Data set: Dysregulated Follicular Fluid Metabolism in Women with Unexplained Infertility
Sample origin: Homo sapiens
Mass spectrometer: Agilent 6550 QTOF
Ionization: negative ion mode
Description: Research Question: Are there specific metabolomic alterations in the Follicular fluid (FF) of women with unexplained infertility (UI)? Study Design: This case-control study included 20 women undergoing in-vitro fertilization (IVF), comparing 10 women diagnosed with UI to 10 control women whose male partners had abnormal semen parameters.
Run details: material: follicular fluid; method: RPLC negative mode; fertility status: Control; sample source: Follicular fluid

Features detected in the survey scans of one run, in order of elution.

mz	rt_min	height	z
448.9957	14.97	4.0e3	-
270.9797	15.01	3.6e3	-
679.0086	15.06	3.3e3	-
232.9830	15.12	4.1e3	-
793.0127	15.17	2.8e3	-
705.0092	15.30	3.2e3	-
233.0006	15.47	2.8e3	-
779.0133	15.56	3.0e3	-
474.9975	15.61	4.3e3	-
152.8752	15.65	3.7e3	-
268.7977	15.69	4.3e3	-
244.9834	15.73	4.0e3	-
258.9901	15.73	2.8e3	-
234.9951	15.78	2.6e3	-
270.9858	15.91	3.7e3	-
154.8690	16.00	3.6e3	-
669.0084	16.09	3.4e3	-
260.7801	16.09	3.0e3	-
208.9886	16.09	2.9e3	-
753.0096	16.09	2.6e3	-
196.9981	16.27	2.6e3	-
637.0057	16.41	3.4e3	-
260.7820	16.41	3.2e3	-
807.0153	16.41	2.7e3	-
380.9915	16.43	5.1e3	-
290.9910	16.43	4.6e3	-
456.9969	16.43	4.6e3	-
581.0000	16.43	3.7e3	-
484.9987	16.43	3.3e3	-
687.0087	16.43	3.3e3	-
222.9954	16.43	2.6e3	-
265.1448	16.50	4.4e4	1
293.1754	16.50	2.1e4	1
421.2224	16.50	1.4e4	1
242.9851	16.50	9.9e3	-
180.9881	16.50	9.5e3	-
204.9880	16.50	9.0e3	-
266.9873	16.50	8.9e3	-
192.9878	16.50	8.3e3	-
254.9860	16.50	8.2e3	-
